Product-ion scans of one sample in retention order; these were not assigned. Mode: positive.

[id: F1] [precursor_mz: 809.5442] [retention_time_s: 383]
mz & Relative \\
184.0739 & 100 \\
185.0766 & 19 \\
649.5216 & 7 \\
790.5765 & 3 \\
807.0306 & 7 \\

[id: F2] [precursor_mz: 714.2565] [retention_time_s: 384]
mz & Relative \\
184.0719 & 38 \\
215.0807 & 3 \\
239.2462 & 4 \\
265.2504 & 7 \\
269.2337 & 3 \\
347.2628 & 9 \\
350.2478 & 32 \\
361.2722 & 36 \\
364.2543 & 8 \\
484.2804 & 6 \\
569.4893 & 15 \\
573.4904 & 4 \\
577.5206 & 100 \\
599.5060 & 4 \\
675.5029 & 3 \\
692.5238 & 17 \\
692.5406 & 15 \\
692.5655 & 71 \\
710.2260 & 5 \\
710.4587 & 3 \\
710.5114 & 60 \\
710.5339 & 24 \\
710.5721 & 5 \\
710.5945 & 5 \\

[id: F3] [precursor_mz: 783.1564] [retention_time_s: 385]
mz & Relative \\
184.0733 & 100 \\
313.2752 & 9 \\
599.5068 & 46 \\
740.5244 & 9 \\
780.0953 & 2 \\

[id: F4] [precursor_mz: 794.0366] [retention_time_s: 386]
mz & Relative \\
184.0729 & 42 \\
185.0765 & 14 \\
186.0779 & 10 \\
651.5338 & 4 \\
652.5389 & 48 \\
787.5989 & 100 \\

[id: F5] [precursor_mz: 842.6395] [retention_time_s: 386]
mz & Relative \\
184.0731 & 15 \\
652.5397 & 3 \\
657.5751 & 2 \\
784.5892 & 100 \\
793.5883 & 12 \\
842.6413 & 14 \\

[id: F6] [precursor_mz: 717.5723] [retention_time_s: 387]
mz & Relative \\
184.0734 & 6 \\
575.5049 & 18 \\
576.5090 & 100 \\
605.5543 & 6 \\

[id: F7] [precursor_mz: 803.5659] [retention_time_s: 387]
mz & Relative \\
184.0736 & 16 \\
185.0762 & 4 \\
387.2909 & 10 \\
388.2642 & 4 \\
633.5208 & 3 \\
772.5868 & 17 \\
773.5913 & 5 \\
774.5933 & 100 \\

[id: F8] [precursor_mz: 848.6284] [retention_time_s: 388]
mz & Relative \\
184.0737 & 43 \\
790.5775 & 32 \\
834.6038 & 100 \\
848.6215 & 13 \\

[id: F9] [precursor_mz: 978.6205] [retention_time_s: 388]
mz & Relative \\
184.0728 & 13 \\
784.5887 & 100 \\
790.5797 & 20 \\
834.6025 & 22 \\
848.6226 & 9 \\
978.6188 & 28 \\

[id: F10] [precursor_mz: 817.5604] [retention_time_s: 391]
mz & Relative \\
184.0731 & 100 \\
185.0756 & 10 \\
550.3290 & 3 \\
632.5727 & 4 \\
675.5379 & 7 \\
676.5417 & 17 \\
758.5726 & 5 \\
759.5750 & 14 \\
815.0102 & 5 \\

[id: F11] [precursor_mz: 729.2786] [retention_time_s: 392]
mz & Relative \\
184.0731 & 19 \\
185.0772 & 3 \\
279.2702 & 9 \\
563.5052 & 100 \\
607.5110 & 85 \\
651.5357 & 65 \\
704.4853 & 5 \\
704.5446 & 84 \\

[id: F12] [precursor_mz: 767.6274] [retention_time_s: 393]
mz & Relative \\
86.0976 & 2 \\
184.0734 & 100 \\
185.0762 & 30 \\
339.2908 & 4 \\
340.2935 & 4 \\
480.3482 & 2 \\
481.3493 & 3 \\
526.3304 & 5 \\
527.3354 & 7 \\
613.5230 & 6 \\
625.5209 & 9 \\
626.5240 & 86 \\
753.5845 & 3 \\
754.5512 & 7 \\
765.1545 & 12 \\

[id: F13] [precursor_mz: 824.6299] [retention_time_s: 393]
mz & Relative \\
184.0738 & 62 \\
766.5790 & 68 \\
810.6043 & 100 \\

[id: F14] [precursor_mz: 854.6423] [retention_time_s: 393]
mz & Relative \\
184.0735 & 34 \\
766.5775 & 100 \\
796.5903 & 64 \\
810.6033 & 61 \\
824.6138 & 39 \\
854.6381 & 10 \\

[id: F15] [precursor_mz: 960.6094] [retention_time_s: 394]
mz & Relative \\
184.0726 & 31 \\
766.5771 & 100 \\
796.5881 & 45 \\
810.6026 & 20 \\
824.6089 & 9 \\
854.6476 & 8 \\
860.6200 & 98 \\
960.6089 & 15 \\

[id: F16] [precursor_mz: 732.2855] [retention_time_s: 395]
mz & Relative \\
184.0736 & 100 \\
185.0765 & 7 \\
311.2596 & 8 \\
364.2618 & 3 \\
508.2834 & 3 \\
533.4932 & 2 \\
674.5117 & 16 \\

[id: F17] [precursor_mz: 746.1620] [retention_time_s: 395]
mz & Relative \\
184.0732 & 43 \\
185.0757 & 5 \\
604.5266 & 3 \\
731.6071 & 48 \\
732.6068 & 100 \\

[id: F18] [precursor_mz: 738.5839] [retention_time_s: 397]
mz & Relative \\
184.0723 & 14 \\
185.0754 & 7 \\
186.0769 & 8 \\
203.1777 & 4 \\
266.2851 & 11 \\
269.2247 & 4 \\
279.2693 & 5 \\
330.2776 & 3 \\
361.2741 & 83 \\
364.2610 & 51 \\
438.2976 & 3 \\
484.2821 & 4 \\
583.5102 & 20 \\
706.5270 & 3 \\
724.5305 & 100 \\
738.5851 & 86 \\

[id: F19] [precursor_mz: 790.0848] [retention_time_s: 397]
mz & Relative \\
184.0713 & 5 \\
292.3001 & 12 \\
305.2847 & 2 \\
385.2740 & 100 \\
390.2778 & 35 \\
464.3123 & 2 \\
633.5259 & 12 \\
774.5492 & 19 \\

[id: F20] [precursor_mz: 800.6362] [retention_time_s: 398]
mz & Relative \\
184.0716 & 48 \\
185.0741 & 9 \\
186.0759 & 4 \\
292.2983 & 7 \\
354.2763 & 2 \\
385.2740 & 100 \\
390.2764 & 33 \\
464.3074 & 2 \\
502.2945 & 2 \\
633.5234 & 14 \\
742.5768 & 10 \\
756.5331 & 3 \\
774.5546 & 28 \\

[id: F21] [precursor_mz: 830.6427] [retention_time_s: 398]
mz & Relative \\
184.0724 & 23 \\
185.0769 & 3 \\
385.2752 & 19 \\
390.2743 & 7 \\
633.5258 & 6 \\
742.5739 & 7 \\
772.5898 & 27 \\
774.5519 & 6 \\
799.5963 & 4 \\
800.6103 & 100 \\
830.6348 & 2 \\

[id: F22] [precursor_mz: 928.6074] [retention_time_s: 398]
mz & Relative \\
184.0712 & 22 \\
385.2750 & 10 \\
390.2745 & 4 \\
633.5058 & 2 \\
647.4913 & 2 \\
734.5703 & 82 \\
742.5795 & 5 \\
771.4894 & 4 \\
772.5876 & 71 \\
774.5444 & 8 \\
800.6104 & 100 \\
830.5151 & 2 \\
830.5737 & 34 \\
830.6381 & 7 \\
928.6138 & 25 \\

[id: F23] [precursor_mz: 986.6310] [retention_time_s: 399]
mz & Relative \\
184.0722 & 19 \\
385.2737 & 5 \\
633.5184 & 4 \\
734.5683 & 100 \\
742.5787 & 5 \\
772.5807 & 30 \\
792.5940 & 30 \\
799.6252 & 2 \\
800.5842 & 9 \\
800.6162 & 40 \\
830.5676 & 16 \\
830.6526 & 5 \\
928.5980 & 18 \\
928.6345 & 4 \\
928.7010 & 3 \\

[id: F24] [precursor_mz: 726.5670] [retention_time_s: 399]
mz & Relative \\
203.1778 & 5 \\
204.1826 & 4 \\
266.2835 & 5 \\
267.2881 & 4 \\
269.2263 & 3 \\
270.2301 & 3 \\
279.2686 & 4 \\
280.2716 & 4 \\
311.2595 & 12 \\
313.2757 & 7 \\
337.2744 & 12 \\
361.2745 & 55 \\
362.2784 & 100 \\
363.2809 & 69 \\
364.2624 & 46 \\
365.2650 & 55 \\
366.2674 & 30 \\
388.2644 & 3 \\
390.2793 & 7 \\
439.3009 & 3 \\
484.2826 & 3 \\
485.2863 & 7 \\
486.2890 & 8 \\
559.5101 & 8 \\
583.5121 & 5 \\
584.5152 & 9 \\
585.5159 & 51 \\
633.5257 & 12 \\
700.5291 & 55 \\
708.5268 & 9 \\
724.2440 & 5 \\

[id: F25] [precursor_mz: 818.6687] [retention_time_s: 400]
mz & Relative \\
184.0731 & 20 \\
677.5513 & 3 \\
760.5884 & 100 \\
804.5920 & 10 \\

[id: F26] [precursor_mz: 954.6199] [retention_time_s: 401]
mz & Relative \\
184.0727 & 15 \\
760.5876 & 100 \\
822.6038 & 33 \\
954.6186 & 24 \\

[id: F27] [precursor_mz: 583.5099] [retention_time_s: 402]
mz & Relative \\
67.0564 & 1 \\
69.0727 & 1 \\
81.0712 & 1 \\
83.0879 & 1 \\
95.0851 & 1 \\
97.0657 & 1 \\
121.1013 & 1 \\
135.1172 & 1 \\
143.0841 & 1 \\
145.0984 & 1 \\
147.1163 & 1 \\
149.1311 & 1 \\
151.1465 & 1 \\
161.1307 & 1 \\
163.1472 & 1 \\
185.1308 & 1 \\
189.1628 & 1 \\
199.1464 & 1 \\
201.1647 & 1 \\
203.1799 & 2 \\
261.2625 & 1 \\
269.2311 & 1 \\
277.2538 & 1 \\
279.2680 & 18 \\
285.2251 & 2 \\
287.2408 & 1 \\
297.2784 & 1 \\
361.2758 & 1 \\
379.3387 & 1 \\
441.2413 & 1 \\
484.2837 & 24 \\
491.4589 & 1 \\
565.5040 & 2 \\
565.5423 & 1 \\
581.6711 & 1 \\
583.5098 & 100 \\

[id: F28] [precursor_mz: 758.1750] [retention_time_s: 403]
mz & Relative \\
184.0723 & 26 \\
327.2899 & 11 \\
613.5209 & 100 \\
754.5422 & 70 \\

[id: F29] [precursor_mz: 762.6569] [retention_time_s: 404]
mz & Relative \\
184.0730 & 100 \\
185.0759 & 42 \\
186.0776 & 20 \\
378.2778 & 9 \\
385.2751 & 21 \\
621.5257 & 5 \\
758.5670 & 2 \\
760.1848 & 9 \\

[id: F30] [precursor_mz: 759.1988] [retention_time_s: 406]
mz & Relative \\
147.1166 & 2 \\
171.1157 & 2 \\
184.0727 & 68 \\
185.0759 & 3 \\
203.1798 & 6 \\
266.2859 & 13 \\
269.2283 & 5 \\
279.2690 & 7 \\
292.3004 & 15 \\
310.3107 & 3 \\
330.2789 & 3 \\
356.2959 & 3 \\
361.2749 & 59 \\
364.2618 & 28 \\
387.2908 & 100 \\
390.2782 & 38 \\
438.2989 & 2 \\
446.3034 & 2 \\
464.3150 & 3 \\
609.5244 & 16 \\
732.5411 & 4 \\
750.5479 & 6 \\

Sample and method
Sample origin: Rattus norvegicus
Preparation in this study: Lipid extraction from supraspinatus muscle.
Time: 30 days after surgery
Setting: right shoulder
Health: rotator cuff tear
Material: supraspinatus muscle
Project: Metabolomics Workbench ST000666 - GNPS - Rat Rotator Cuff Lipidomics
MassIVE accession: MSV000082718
